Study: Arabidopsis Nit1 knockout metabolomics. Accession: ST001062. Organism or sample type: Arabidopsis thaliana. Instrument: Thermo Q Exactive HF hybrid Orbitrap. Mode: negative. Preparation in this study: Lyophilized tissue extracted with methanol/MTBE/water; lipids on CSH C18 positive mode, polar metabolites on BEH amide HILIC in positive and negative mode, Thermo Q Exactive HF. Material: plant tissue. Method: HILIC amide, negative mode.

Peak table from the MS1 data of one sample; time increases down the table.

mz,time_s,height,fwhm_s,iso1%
817.145,360,1.1e6,3,-
563.102,360,9.2e5,4,14
225.865,360,8.7e5,2,-
379.943,360,7.7e5,3,-
196.923,360,6.5e5,3,-
575.032,360,6.3e5,2,-
80.964,360,6.3e5,2,-
193.013,360,5.9e5,5,-
338.951,360,5.5e5,4,-
146.904,360,5.2e5,2,-
320.959,360,5.1e5,3,-
338.971,360,3.5e5,2,-
317.996,360,3.0e5,2,-
322.065,360,2.9e5,5,-
97.958,360,2.5e5,3,-
209.041,360,2.4e5,5,-
545.022,360,6.4e5,3,-
285.001,360,4.2e5,2,-
258.062,361,3.1e5,3,-
527.011,361,2.2e6,3,22
111.763,361,1.7e6,3,-
111.766,361,7.9e5,3,-
787.136,361,7.4e5,2,-
895.116,361,5.3e5,2,-
207.050,361,3.3e5,3,-
815.160,361,2.9e5,2,-
112.014,361,2.9e5,2,-
496.078,362,3.2e6,2,23
98.955,362,7.6e5,1,-
372.043,362,6.4e5,3,-
283.086,362,3.9e5,6,-
205.044,362,3.4e5,3,-
95.951,362,3.3e5,3,-
101.507,362,3.5e5,2,-
485.987,362,3.2e5,1,-
91.002,362,1.7e6,2,-
293.070,363,6.1e5,13,-
182.996,363,3.3e5,2,-
675.106,363,3.3e5,2,-
369.083,363,1.3e6,6,18
231.931,363,6.9e5,8,-
423.034,363,2.4e5,6,-
439.161,364,1.2e6,6,26
139.998,364,3.8e5,2,9
323.088,365,2.6e6,2,16
191.019,365,1.6e6,12,6
111.008,365,5.4e5,4,-
535.146,365,3.9e5,3,27
403.052,365,3.4e5,8,-
289.056,365,2.4e5,7,-
139.998,365,6.3e5,2,5
132.867,365,4.0e5,6,-
188.035,365,3.6e5,2,16
179.038,365,2.9e5,10,-
469.139,365,2.9e5,2,19
85.028,365,2.8e5,10,-
514.166,365,2.6e5,2,31
213.078,366,3.7e5,12,-
161.008,366,3.5e5,4,-
463.173,366,2.9e5,2,20
593.152,366,2.5e5,3,34
416.121,367,6.5e5,2,22
361.114,367,3.5e5,2,15
418.085,367,1.3e6,2,15
659.123,367,1.2e6,2,29
267.074,367,4.4e5,3,14
145.013,367,3.7e5,10,-
463.049,367,3.6e5,2,19
353.172,367,2.6e5,2,21
300.073,367,2.6e5,2,-
181.017,367,2.6e5,10,-
112.984,368,3.6e5,6,-
133.050,368,7.9e5,6,-
514.157,368,2.9e5,2,26
91.002,369,1.9e6,17,-
115.002,369,4.1e5,5,-
325.078,369,3.3e5,6,-
99.008,369,1.3e6,6,6
129.018,369,1.2e6,10,6
111.008,369,6.7e5,6,7
112.987,369,4.7e5,10,3
132.867,369,4.6e5,5,-
101.023,369,4.0e5,5,-
185.031,369,3.8e5,9,-
175.024,369,3.7e5,9,5
242.015,369,3.4e5,8,-
146.965,369,3.1e5,3,-
424.050,369,2.6e5,7,22
236.005,369,2.7e6,8,7
173.008,369,2.6e6,10,8
341.124,369,2.3e6,4,16
500.157,369,1.6e6,4,26
142.998,369,1.6e6,9,5
124.983,369,4.8e5,2,-
273.025,369,3.3e5,3,19
228.037,369,3.3e5,9,-
610.200,369,3.1e5,2,51
134.864,369,3.0e5,11,-
242.052,369,2.9e5,10,-
224.005,369,2.6e5,9,-
184.032,369,2.6e5,2,-
306.077,369,2.6e5,2,-
385.150,369,2.6e5,2,20
495.075,370,1.5e6,2,23
549.086,370,1.1e6,2,24
133.049,370,9.9e5,4,6
345.109,370,7.3e5,2,16
446.116,370,6.5e5,2,18
128.958,370,2.6e5,10,-
481.173,370,5.8e5,4,23
187.860,372,5.1e5,2,-
214.880,372,4.1e5,2,-
427.062,372,1.4e6,4,-
223.024,372,1.2e6,2,-
236.056,372,1.1e6,5,16
133.013,372,3.8e5,4,-
115.919,372,3.4e5,3,-
144.922,372,3.2e5,4,-
100.932,372,1.1e6,4,-
217.035,372,9.6e5,3,-
357.119,372,8.8e5,2,-
278.011,372,2.8e5,3,-
393.134,372,2.4e5,2,-
190.790,373,1.3e6,3,-
374.076,373,1.2e6,7,-
368.066,373,9.1e5,3,-
81.951,373,7.0e5,2,-
404.086,373,2.8e5,2,-
550.160,373,2.7e6,3,20
388.071,373,1.1e6,7,-
194.793,374,2.0e6,2,-
93.972,374,1.5e6,3,-
97.278,374,1.1e6,4,-
80.964,374,6.3e5,3,-
196.275,374,3.2e5,3,-
193.308,374,2.1e6,3,-
197.392,374,2.0e6,5,-
97.276,374,2.0e6,3,-
196.340,374,4.2e5,4,-
191.798,374,3.4e5,5,-
63.961,374,2.6e5,3,-
190.788,375,1.9e6,4,-
533.145,375,1.7e6,3,-
106.979,375,7.0e5,5,-
136.006,375,2.7e5,3,-
96.519,375,2.7e5,9,-
79.955,375,3.6e6,3,-
194.795,375,2.1e6,3,-
293.975,375,2.7e6,6,-
197.395,375,1.8e6,5,-
122.975,375,1.3e6,4,-
81.952,375,7.7e5,3,-
195.101,375,7.0e5,4,-
374.113,376,3.6e6,7,16
193.306,376,1.5e6,3,-
384.061,376,6.1e5,7,-
530.082,377,7.1e5,3,-
388.083,377,5.6e5,9,-
562.164,377,3.9e5,2,-
376.074,377,3.0e5,4,-
540.140,377,9.5e5,2,-
535.148,377,6.0e5,2,-
61.988,377,5.1e5,3,-
294.975,377,4.0e5,3,-
380.983,377,3.5e5,3,-
404.087,377,3.2e5,6,-
560.181,377,2.5e5,3,-
115.920,378,3.0e5,12,-
194.100,378,1.6e6,2,-
365.124,378,1.1e6,4,-
666.245,378,6.4e5,4,38
144.922,378,2.9e5,17,-
231.932,379,7.4e5,14,-
473.203,379,3.5e5,3,-
506.119,379,3.1e5,2,-
142.997,379,5.2e5,3,-
262.037,379,4.0e5,12,-
213.078,379,3.7e5,14,-
278.011,379,2.9e5,7,-
214.880,379,5.1e5,8,-
132.867,379,4.2e5,10,-
523.161,380,3.8e6,2,21
411.088,380,2.0e6,5,15
427.062,380,1.7e6,5,18
189.857,380,5.3e5,9,-
242.052,380,4.5e5,9,-
101.023,380,4.4e5,5,-
166.050,380,3.4e5,2,-
200.056,380,3.1e5,10,-
111.008,380,3.0e5,4,-
436.041,380,3.0e5,1,-
71.012,380,2.7e5,9,-
341.077,380,2.7e5,5,-
615.247,380,2.6e5,2,-
328.104,380,2.5e5,2,-
194.032,380,2.4e5,3,-
531.100,380,1.0e6,4,24
693.220,380,6.1e5,2,34
544.168,380,3.7e5,2,30
663.209,381,3.6e6,2,34
